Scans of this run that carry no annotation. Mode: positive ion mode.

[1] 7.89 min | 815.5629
up to 10%: 563.379,389.260,291.217,186.130,175.137,117.096
over 70%: 815.564

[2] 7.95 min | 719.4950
up to 10%: 177.124,99.086
10 to 30%: 157.127
over 70%: 719.497

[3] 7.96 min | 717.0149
over 70%: 157.126

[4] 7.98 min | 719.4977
up to 10%: 177.124
10 to 30%: 157.130
over 70%: 719.497

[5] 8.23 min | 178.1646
up to 10%: 134.104,121.092
10 to 30%: 150.129,148.118
30 to 70%: 178.164
over 70%: 149.126

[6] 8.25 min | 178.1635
up to 10%: 135.108,134.100
10 to 30%: 150.127,148.118
30 to 70%: 178.164
over 70%: 149.124

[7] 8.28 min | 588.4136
over 70%: 175.133

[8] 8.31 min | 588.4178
over 70%: 558.018,175.140

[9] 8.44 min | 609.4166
up to 10%: 606.427,429.292,233.179,186.127,175.139,117.097,115.079
over 70%: 609.417

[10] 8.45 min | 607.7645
30 to 70%: 313.207,158.973,117.096
over 70%: 605.409,604.409

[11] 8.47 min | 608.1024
30 to 70%: 606.419,605.432,429.295,389.252,233.183
over 70%: 186.127

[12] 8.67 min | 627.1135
10 to 30%: 625.046,542.005,393.976,299.063,285.013
30 to 70%: 355.077,117.098
over 70%: 624.036

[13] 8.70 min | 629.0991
up to 10%: 587.440,586.443,563.379,531.375,530.370,487.331,474.316,389.274,359.041,356.070,355.072,313.199,299.063,223.066,175.140,158.967,117.096
over 70%: 629.099

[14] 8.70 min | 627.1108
10 to 30%: 625.306,625.036,586.436,542.014,530.382,474.322,389.260,359.029,299.067,285.013,233.175,223.063,175.139,117.096
30 to 70%: 355.074
over 70%: 624.036

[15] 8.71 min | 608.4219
up to 10%: 606.444,605.436,564.276,335.071
over 70%: 608.423

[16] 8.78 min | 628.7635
up to 10%: 621.426,586.448,531.391,530.373,475.315,474.323,447.297,429.287,409.270,389.253,355.076,313.199,233.177,223.065,176.143,175.138,117.096
over 70%: 628.763

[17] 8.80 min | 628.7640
up to 10%: 621.429,586.444,530.376,474.312,447.294,429.282,389.253,380.248,371.244,355.073,313.203,255.148,244.170,233.176,175.138,117.096
over 70%: 628.764

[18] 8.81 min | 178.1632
up to 10%: 134.100,93.077
10 to 30%: 178.163,148.117
over 70%: 149.125

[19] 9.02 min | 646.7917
over 70%: 175.136,117.096

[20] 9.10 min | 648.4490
up to 10%: 646.935,646.426,621.419,603.409,496.331,447.297,409.266,389.254,371.243,313.197,233.179,186.125,175.138,157.107,117.096,81.034
over 70%: 648.445

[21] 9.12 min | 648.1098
up to 10%: 646.423,525.364,496.832,467.312,447.296,438.288,371.243,291.221,233.176,186.128,175.139,157.103,118.100,117.097,81.037
over 70%: 648.112

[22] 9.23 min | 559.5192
up to 10%: 516.323,515.321
over 70%: 559.521

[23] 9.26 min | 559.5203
up to 10%: 516.327,515.332
over 70%: 559.519

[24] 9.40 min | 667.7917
up to 10%: 609.404,603.436,496.274,389.253,351.231,313.199,233.178,215.148,186.128,175.140,157.109,81.038
10 to 30%: 117.096
over 70%: 667.795

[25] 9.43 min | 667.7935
up to 10%: 621.421,608.404,552.336,525.351,496.269,447.293,440.209,438.298,389.251,380.250,313.199,244.172,233.179,186.136,175.137,117.097
over 70%: 667.792

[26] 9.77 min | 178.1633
up to 10%: 150.128,135.107,134.102
10 to 30%: 148.117
30 to 70%: 178.164
over 70%: 149.125

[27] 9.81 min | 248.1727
up to 10%: 165.117,107.065,83.066
10 to 30%: 148.092,125.095
over 70%: 124.092

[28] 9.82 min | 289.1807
up to 10%: 251.150,230.142,223.157,207.131,190.099,178.137,125.097,125.075,110.077,70.072
10 to 30%: 189.119,166.102,148.092,83.067
30 to 70%: 165.118
over 70%: 124.092

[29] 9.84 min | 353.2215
up to 10%: 231.145,189.116
10 to 30%: 124.092
30 to 70%: 148.092
over 70%: 230.144

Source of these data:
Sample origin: Staphylococcus aureus
Instrument: maXis
Preparation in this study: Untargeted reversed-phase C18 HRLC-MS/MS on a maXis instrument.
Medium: RPMI
Method: RP-C18 untargeted LC-MS/MS, maXis
Dataset: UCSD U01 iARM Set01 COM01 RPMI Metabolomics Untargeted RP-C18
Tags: UCSD U01
Repository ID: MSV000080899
